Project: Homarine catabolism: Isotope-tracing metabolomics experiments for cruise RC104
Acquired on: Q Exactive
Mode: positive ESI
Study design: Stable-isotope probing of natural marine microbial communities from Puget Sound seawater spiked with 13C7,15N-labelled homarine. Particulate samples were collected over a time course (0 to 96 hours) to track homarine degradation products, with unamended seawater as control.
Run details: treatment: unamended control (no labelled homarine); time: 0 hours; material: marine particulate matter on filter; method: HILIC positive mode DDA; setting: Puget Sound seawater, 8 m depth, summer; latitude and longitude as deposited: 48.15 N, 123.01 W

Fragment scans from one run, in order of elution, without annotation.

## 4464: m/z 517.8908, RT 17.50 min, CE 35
strong (>30%): 266.9571 226.9987 192.9990 159.9477 146.9579

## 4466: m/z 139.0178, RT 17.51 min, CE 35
strong (>30%): 116.0021 56.9656
medium (5-30%): 134.0122 103.8692 97.9917 79.9092

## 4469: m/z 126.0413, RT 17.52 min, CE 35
strong (>30%): 121.0361 121.0149 120.0329 119.0357 103.0257 102.0222 101.0255
medium (5-30%): 120.0145 85.0515 84.9602

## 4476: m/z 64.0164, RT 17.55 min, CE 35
strong (>30%): 59.7165

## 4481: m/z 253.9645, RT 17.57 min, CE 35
strong (>30%): 248.9469 230.9488 214.8671 212.9383
medium (5-30%): 253.9649

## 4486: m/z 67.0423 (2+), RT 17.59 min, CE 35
strong (>30%): 127.2990 90.8563 82.6890 79.3242 76.7125 75.5689 75.5579 73.5525 72.5542 67.0423

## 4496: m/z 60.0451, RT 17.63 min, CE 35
strong (>30%): 60.0644 60.0451
medium (5-30%): 60.0581

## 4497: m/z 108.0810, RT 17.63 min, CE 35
strong (>30%): 108.0811
weak (<5%): 96.2881 82.6031 81.4398 76.4656 72.4247 72.3816 69.4121 60.7191

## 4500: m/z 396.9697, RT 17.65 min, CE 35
strong (>30%): 370.8971 326.8858 319.8862 274.9586 234.0156 226.9693 216.0054 211.0000 192.9896 117.0133

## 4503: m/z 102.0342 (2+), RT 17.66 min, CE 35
strong (>30%): 97.0081 79.0185 60.9584 56.9656
medium (5-30%): 88.0237 74.0971 74.0608 72.0815 67.5106 58.0659

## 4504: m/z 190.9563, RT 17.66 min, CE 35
strong (>30%): 190.9563
medium (5-30%): 148.1121 117.0744 116.0709 78.9776
weak (<5%): 163.9020 124.9788 106.0180 101.8603 53.9662

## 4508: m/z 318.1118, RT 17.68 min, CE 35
strong (>30%): 313.1064 295.0959 290.0904 248.0437
medium (5-30%): 318.1115 288.0747 272.0802 270.0646 254.0330 216.1509

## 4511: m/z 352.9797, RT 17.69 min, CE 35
strong (>30%): 234.0154 216.0049 214.1364 210.9996 192.9893
medium (5-30%): 326.8866 256.7755 239.0213 228.9888 188.2033

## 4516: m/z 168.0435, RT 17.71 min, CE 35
strong (>30%): 163.0381 145.0277 122.0119 120.0326 102.0222
medium (5-30%): 168.0439 163.0201 143.0484 140.0222 84.0119

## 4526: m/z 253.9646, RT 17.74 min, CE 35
strong (>30%): 248.9469 230.9487 212.9382
medium (5-30%): 253.9649
weak (<5%): 224.7934

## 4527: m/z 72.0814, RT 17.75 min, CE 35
strong (>30%): 72.0815
medium (5-30%): 57.0581 55.0550

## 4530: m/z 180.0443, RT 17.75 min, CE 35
strong (>30%): 176.0254 158.0149 153.0094 134.9989
weak (<5%): 116.9885

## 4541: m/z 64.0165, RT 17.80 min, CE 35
strong (>30%): 64.0190 61.7800 60.4236 54.9721 53.7552

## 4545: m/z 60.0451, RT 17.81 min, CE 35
strong (>30%): 60.0645 60.0452
medium (5-30%): 60.0582

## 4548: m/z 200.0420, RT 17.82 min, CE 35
strong (>30%): 194.9866 177.0263 159.0156 154.0102 150.9766 135.9994
medium (5-30%): 176.9807 168.9869 134.0126 132.9658

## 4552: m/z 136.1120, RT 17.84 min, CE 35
strong (>30%): 136.1121
weak (<5%): 121.0887

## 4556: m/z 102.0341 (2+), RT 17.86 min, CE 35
strong (>30%): 97.0081 88.0236 79.0185 60.9584 56.9655
medium (5-30%): 120.0237 76.5157 74.0971 74.0607 58.0658

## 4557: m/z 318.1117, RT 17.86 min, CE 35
strong (>30%): 313.1066 295.0960 290.0905 248.0439
medium (5-30%): 288.0751 272.0800 272.0436 270.0642 254.0333 215.1700

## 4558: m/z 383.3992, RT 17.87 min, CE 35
strong (>30%): 379.7901 326.6866 308.9357 307.9669 290.9242 282.9334 267.9581 266.9574 248.9468 193.1338

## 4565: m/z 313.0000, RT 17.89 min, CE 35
strong (>30%): 304.9169 286.9059 176.0253 158.0148 91.0547
medium (5-30%): 307.9375 289.9406 271.9302 153.0095 134.9990

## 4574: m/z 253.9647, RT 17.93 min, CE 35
strong (>30%): 248.9465 230.9487 212.9382
medium (5-30%): 253.9647 214.8708 214.8574

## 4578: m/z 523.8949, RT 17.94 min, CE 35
strong (>30%): 521.2492 377.3961 272.9618
medium (5-30%): 487.2449 435.7984 398.0764 298.9402 213.8817 69.9843

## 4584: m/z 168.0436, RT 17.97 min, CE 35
strong (>30%): 163.0383 145.0277 122.0119 120.0327 102.0223
medium (5-30%): 168.0438 163.0203 140.0222 125.0381 84.0119

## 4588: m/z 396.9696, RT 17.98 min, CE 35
strong (>30%): 370.8991 326.8878 256.0561 234.0162 216.0056 211.0000 192.9896 78.9616 73.9628 56.9816

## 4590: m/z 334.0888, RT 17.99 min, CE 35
strong (>30%): 306.0680 288.0572
medium (5-30%): 329.0841 311.0738 286.0427 270.0458 213.0231 59.9908
weak (<5%): 205.8428

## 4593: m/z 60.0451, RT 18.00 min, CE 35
strong (>30%): 60.0645 60.0452
medium (5-30%): 60.0582

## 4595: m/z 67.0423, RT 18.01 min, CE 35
strong (>30%): 67.0424 55.2271

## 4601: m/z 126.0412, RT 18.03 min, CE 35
strong (>30%): 121.0358 121.0153 120.0324 119.0358 103.0256 102.0224 101.0254
medium (5-30%): 120.0143 85.0513 84.9603

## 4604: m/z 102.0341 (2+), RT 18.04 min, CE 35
strong (>30%): 97.0080 88.0237 79.0184 60.9584 56.9655
medium (5-30%): 120.0238 74.0971 74.0607 67.5105 58.0658

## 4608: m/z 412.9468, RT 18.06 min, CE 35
strong (>30%): 275.9955 272.9612 252.9781 234.9677 208.9659 122.8444 111.1098 82.1027 79.0948

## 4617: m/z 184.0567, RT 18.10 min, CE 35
strong (>30%): 179.0237 161.0407 156.0077 155.0066 137.9973 136.9963 117.0511
medium (5-30%): 161.0132 136.0454 135.0614

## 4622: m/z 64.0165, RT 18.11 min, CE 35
strong (>30%): 57.3402 53.5005 52.5170

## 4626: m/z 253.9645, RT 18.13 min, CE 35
strong (>30%): 248.9469 230.9486 212.9383
medium (5-30%): 253.9646

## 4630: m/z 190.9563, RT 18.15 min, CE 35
strong (>30%): 190.9563
weak (<5%): 148.1114 125.0887 116.0703 104.9678

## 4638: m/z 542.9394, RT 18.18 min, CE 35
strong (>30%): 310.2040 250.9803 181.8534 51.0652

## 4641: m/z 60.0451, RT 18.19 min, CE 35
strong (>30%): 60.0644 60.0451
medium (5-30%): 60.0581

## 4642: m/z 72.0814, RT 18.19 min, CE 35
strong (>30%): 72.0814
medium (5-30%): 55.0550
weak (<5%): 57.0581 56.0502

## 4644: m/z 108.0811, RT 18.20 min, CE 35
strong (>30%): 108.0811
weak (<5%): 83.1374 72.4622 69.5239 59.5408 57.3902 57.2816 53.9896

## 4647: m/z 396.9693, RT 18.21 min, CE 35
strong (>30%): 370.8986 326.8872 304.9041 234.0162 220.7932 220.7815 216.0052 213.0420 211.0002 192.9896

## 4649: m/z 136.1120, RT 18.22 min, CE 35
strong (>30%): 136.1121
weak (<5%): 121.0890

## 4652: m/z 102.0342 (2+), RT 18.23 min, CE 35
strong (>30%): 97.0081 79.0185 60.9584 56.9656
medium (5-30%): 120.0238 88.0237 74.0971 74.0607 67.5106 58.0659

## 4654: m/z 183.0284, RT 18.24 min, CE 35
strong (>30%): 178.0228 160.0123 155.0068 136.9963
weak (<5%): 154.0101 118.9861

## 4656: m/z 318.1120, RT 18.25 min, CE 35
strong (>30%): 313.1063 295.0958 290.0903 248.0436
medium (5-30%): 288.0741 272.0798 272.0437 270.0644 254.0331 230.0330

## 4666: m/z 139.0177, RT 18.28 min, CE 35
strong (>30%): 56.9656
medium (5-30%): 134.0127 116.0019 97.9919 81.0586

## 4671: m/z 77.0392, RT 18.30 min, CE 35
strong (>30%): 77.0391 51.0237
medium (5-30%): 56.9199 56.8308 50.3192 50.3018

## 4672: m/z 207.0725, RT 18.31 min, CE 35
strong (>30%): 198.9709 143.0303 100.0249
medium (5-30%): 161.0401 120.0139 118.0352 63.0876

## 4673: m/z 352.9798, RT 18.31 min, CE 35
strong (>30%): 326.8874 234.0165 216.0052 211.0004 192.9899
medium (5-30%): 292.9176 288.2645 239.0216 181.0335 110.8794

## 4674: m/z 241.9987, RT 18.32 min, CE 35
strong (>30%): 237.0152 219.0040 218.9664 213.9984 195.9878
medium (5-30%): 236.9686 236.9479 212.9977 194.9870 151.9770

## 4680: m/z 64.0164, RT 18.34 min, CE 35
strong (>30%): 54.1763 52.6283

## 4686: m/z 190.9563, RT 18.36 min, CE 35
strong (>30%): 190.9563
medium (5-30%): 148.1117
weak (<5%): 181.8311 171.8403 132.8760 114.1190 103.9769 102.0798 100.0393 51.0208

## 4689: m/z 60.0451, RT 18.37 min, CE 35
strong (>30%): 60.0644 60.0451
medium (5-30%): 60.0581

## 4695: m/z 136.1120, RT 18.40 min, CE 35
strong (>30%): 136.1121
weak (<5%): 121.0887

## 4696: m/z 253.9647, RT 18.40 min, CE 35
strong (>30%): 248.9467 230.9486 212.9382
medium (5-30%): 253.9643 219.2271 219.2147

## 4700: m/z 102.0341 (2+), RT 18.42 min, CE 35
strong (>30%): 97.0080 88.0237 79.0185 60.9584 56.9655
medium (5-30%): 120.0238 76.5157 74.0970 74.0607 67.5105

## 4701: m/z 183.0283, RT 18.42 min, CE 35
strong (>30%): 178.0227 155.0067 136.9963
medium (5-30%): 160.0122
weak (<5%): 154.0101

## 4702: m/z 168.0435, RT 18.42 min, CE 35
strong (>30%): 163.0382 145.0277 120.0326 102.0223
medium (5-30%): 168.0435 163.0201 140.0223 125.0380 122.0118 78.0225

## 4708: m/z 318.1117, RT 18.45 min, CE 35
strong (>30%): 313.1064 295.0958 290.0903 248.0436
medium (5-30%): 288.0747 272.0803 272.0436 270.0643 254.0327 230.0331

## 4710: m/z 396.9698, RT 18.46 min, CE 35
strong (>30%): 370.8982 364.2278 362.8404 326.8849 309.3710 254.9651 234.0162 216.0052 210.9996 192.9893

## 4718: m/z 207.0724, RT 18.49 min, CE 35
strong (>30%): 161.0405 143.0302
medium (5-30%): 198.9711 184.0426 127.0166 107.8502 100.0248 75.9857 66.9690

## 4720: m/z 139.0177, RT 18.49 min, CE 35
strong (>30%): 56.9656
medium (5-30%): 134.0128 116.0021 114.1105 98.0970 97.9918 79.0480 52.9191

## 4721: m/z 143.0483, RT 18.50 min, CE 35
strong (>30%): 138.0343 137.9978 120.0237
medium (5-30%): 136.0455 118.0350 117.0515 100.1129 100.0245 97.0080 95.0497

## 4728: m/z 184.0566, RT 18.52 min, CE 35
strong (>30%): 179.0238 161.0407 161.0133 156.0078 155.0069 137.9973 136.9964 135.0615 117.0511
medium (5-30%): 136.0453

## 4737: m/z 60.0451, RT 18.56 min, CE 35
strong (>30%): 60.0645 60.0452
medium (5-30%): 60.0582

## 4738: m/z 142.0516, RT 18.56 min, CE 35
strong (>30%): 136.9964
medium (5-30%): 119.0359 96.0529 60.0473

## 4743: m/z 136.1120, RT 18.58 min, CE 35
strong (>30%): 136.1121
weak (<5%): 121.0887

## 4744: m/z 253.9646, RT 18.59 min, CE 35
strong (>30%): 248.9466 230.9486 212.9381
medium (5-30%): 253.9645 219.1095 219.0986
weak (<5%): 158.9354

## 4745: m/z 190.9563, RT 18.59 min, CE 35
strong (>30%): 190.9563
medium (5-30%): 148.1122
weak (<5%): 159.8117 61.9195

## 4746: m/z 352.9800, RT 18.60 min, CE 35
strong (>30%): 239.0212 234.0159 216.0055 211.0001 192.9892
medium (5-30%): 326.8850 87.0155

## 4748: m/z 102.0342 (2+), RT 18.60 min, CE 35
strong (>30%): 97.0081 88.0237 79.0185 60.9584 56.9656
medium (5-30%): 120.0238 76.5158 74.0971 74.0608 67.5106

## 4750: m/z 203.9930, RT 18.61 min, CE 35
strong (>30%): 178.0140 173.0088 154.9980
medium (5-30%): 198.9930 198.9192 180.9913 180.9090 176.0346 136.9879 136.9498

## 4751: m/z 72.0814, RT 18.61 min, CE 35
strong (>30%): 72.0815
medium (5-30%): 55.0550
weak (<5%): 57.0581

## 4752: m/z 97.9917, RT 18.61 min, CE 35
strong (>30%): 56.9655

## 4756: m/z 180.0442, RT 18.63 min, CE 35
strong (>30%): 176.0253 158.0148 153.0094 134.9988
weak (<5%): 116.9885

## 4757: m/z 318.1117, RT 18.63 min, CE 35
strong (>30%): 313.1064 295.0958 290.0902 248.0434
medium (5-30%): 288.0753 272.0799 272.0436 270.0639 254.0333 230.0338

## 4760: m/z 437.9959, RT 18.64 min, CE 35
strong (>30%): 274.9596
medium (5-30%): 362.8946 301.9731 246.1144 214.2657 174.9280 98.8879 73.0595 73.0411 73.0342

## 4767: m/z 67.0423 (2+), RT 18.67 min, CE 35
strong (>30%): 123.6991 91.6165 90.7833 75.6349 72.6144 72.4509 71.8702 69.4861 69.4221 63.9679

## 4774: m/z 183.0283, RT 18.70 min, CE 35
strong (>30%): 178.0227 155.0068 136.9963
medium (5-30%): 160.0123

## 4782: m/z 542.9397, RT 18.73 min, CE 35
strong (>30%): 534.4766 345.2477 291.9600 280.6877 250.9797 199.0534 130.9687 118.0616 105.0656 56.9813

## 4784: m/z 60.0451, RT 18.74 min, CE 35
strong (>30%): 60.0644 60.0451
medium (5-30%): 60.0581

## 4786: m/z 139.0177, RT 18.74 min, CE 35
strong (>30%): 116.0023 56.9656
medium (5-30%): 134.0125 97.9918 79.0491 74.9698 70.0661 64.0619 61.0009

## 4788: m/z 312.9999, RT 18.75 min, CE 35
strong (>30%): 304.9168 176.0255 158.0148 91.0547
medium (5-30%): 289.9406 286.9063 199.0414 153.0094 149.0235 134.9991

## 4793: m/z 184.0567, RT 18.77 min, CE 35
strong (>30%): 179.0237 161.0407 156.0078 155.0067 137.9974 136.9964 135.0614 117.0511
medium (5-30%): 179.0513 161.0132

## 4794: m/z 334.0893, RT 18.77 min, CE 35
strong (>30%): 306.0677 288.0573
medium (5-30%): 311.0734 304.0518 286.0428 270.0475 98.9274
weak (<5%): 60.9713

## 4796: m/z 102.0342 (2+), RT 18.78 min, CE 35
strong (>30%): 97.0080 88.0237 79.0185 60.9584 56.9656
medium (5-30%): 120.0239 76.5158 74.0971 74.0607 67.5106

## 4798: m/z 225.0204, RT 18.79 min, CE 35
strong (>30%): 176.0254 158.0149 153.0094 134.9989
medium (5-30%): 220.2455 208.1806 199.0413 181.0306 179.0057 96.0812

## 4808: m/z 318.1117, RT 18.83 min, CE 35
strong (>30%): 313.1063 295.0957 290.0902 248.0435
medium (5-30%): 318.1120 288.0743 272.0435 270.0641 254.0328 214.2682

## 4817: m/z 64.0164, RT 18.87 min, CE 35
strong (>30%): 57.7426 57.0771

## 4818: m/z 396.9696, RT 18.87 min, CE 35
strong (>30%): 393.3853 326.8854 254.8678 239.0217 234.0162 226.9752 216.0054 211.0000 192.9894
medium (5-30%): 171.2166

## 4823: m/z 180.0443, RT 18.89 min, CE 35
strong (>30%): 176.0254 158.0148 153.0094 134.9989
weak (<5%): 116.9886

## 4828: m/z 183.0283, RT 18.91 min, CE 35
strong (>30%): 178.0227 155.0067 136.9963
medium (5-30%): 160.0122 154.0100
weak (<5%): 118.9861

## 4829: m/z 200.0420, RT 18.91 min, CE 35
strong (>30%): 194.9869 177.0266 159.0157 154.0100 150.9765 135.9996
medium (5-30%): 200.0424 176.9511 168.9871 152.9741

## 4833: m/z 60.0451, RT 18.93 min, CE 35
strong (>30%): 60.0645 60.0451
medium (5-30%): 60.0582

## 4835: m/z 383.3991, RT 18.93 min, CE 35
strong (>30%): 308.9368 307.9389 282.9346 266.9576 217.0549 193.1332
medium (5-30%): 368.7328 266.2727 159.9324 109.8742

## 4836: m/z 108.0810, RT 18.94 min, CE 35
strong (>30%): 108.0810
weak (<5%): 99.0563 66.9632 59.8876

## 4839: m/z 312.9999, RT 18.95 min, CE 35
strong (>30%): 304.9162 289.9398 286.9067 220.9066 176.0253 158.0151 91.0547
medium (5-30%): 153.0096 149.0235 134.9991

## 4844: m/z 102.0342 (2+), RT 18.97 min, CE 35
strong (>30%): 97.0080 79.0185 60.9584 56.9655
medium (5-30%): 120.0240 88.0238 74.0970 74.0607 67.5105 58.0658

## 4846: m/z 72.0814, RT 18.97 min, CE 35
strong (>30%): 72.0814
medium (5-30%): 57.0581 55.0550

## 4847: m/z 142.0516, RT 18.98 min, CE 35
strong (>30%): 136.9965 96.0528
medium (5-30%): 137.0018 119.0357 110.9392 101.0253 78.9813 50.9698

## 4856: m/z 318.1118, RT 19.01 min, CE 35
strong (>30%): 313.1064 295.0957 290.0902 248.0437
medium (5-30%): 288.0745 272.0799 272.0442 270.0642 254.0328 230.0334

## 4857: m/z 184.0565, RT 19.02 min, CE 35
strong (>30%): 179.0239 161.0406 161.0133 156.0077 155.0067 137.9973 136.9964 135.0615
medium (5-30%): 118.0350 117.0510

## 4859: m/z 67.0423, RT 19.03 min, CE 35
strong (>30%): 62.9794

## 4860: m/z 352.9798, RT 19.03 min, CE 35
strong (>30%): 326.8855 239.0214 234.0158 216.0049 211.0000 192.9897
medium (5-30%): 298.2262 144.8823 63.9704 55.9319

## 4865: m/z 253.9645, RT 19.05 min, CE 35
strong (>30%): 248.9467 230.9489 214.2735 212.9383
medium (5-30%): 253.9641

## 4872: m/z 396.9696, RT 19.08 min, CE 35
strong (>30%): 370.8980 326.8871 234.0162 216.0051 210.9998 192.9897 172.1222 57.8956 52.9402

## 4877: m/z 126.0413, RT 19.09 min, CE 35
strong (>30%): 121.0359 121.0151 120.0327 119.0356 103.0255 102.0223 101.0253 85.0514
medium (5-30%): 120.0147 103.0049

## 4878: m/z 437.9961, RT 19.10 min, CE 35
strong (>30%): 274.9594
medium (5-30%): 360.8915 344.8849 239.1492 171.1563 106.1055 63.9720 52.9910 51.0245 50.9897

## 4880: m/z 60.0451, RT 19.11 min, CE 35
strong (>30%): 60.0645 60.0451

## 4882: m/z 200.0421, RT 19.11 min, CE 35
strong (>30%): 194.9868 177.0261 159.0161 154.0103 150.9765 135.9998
medium (5-30%): 176.9803 152.9743 134.9988 132.9660

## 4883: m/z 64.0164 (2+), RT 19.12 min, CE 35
strong (>30%): 123.6982 78.9620 75.5047 75.0520 72.3757 69.0809 66.5432 61.4739 54.9144

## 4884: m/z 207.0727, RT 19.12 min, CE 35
strong (>30%): 198.9705 143.0301 100.0248
medium (5-30%): 161.0406 118.0350 95.0862 50.9166

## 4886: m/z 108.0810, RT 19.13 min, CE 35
strong (>30%): 108.0811
weak (<5%): 81.1060 67.0993

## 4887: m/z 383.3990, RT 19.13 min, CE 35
strong (>30%): 304.9568 301.9947 290.9253 282.9369 267.9580 266.9579 256.1055 219.1208 219.1092 81.9344

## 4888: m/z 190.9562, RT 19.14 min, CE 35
strong (>30%): 190.9565
medium (5-30%): 148.1122 117.0745 67.0895
weak (<5%): 167.0714 72.0768 54.9494 54.9055
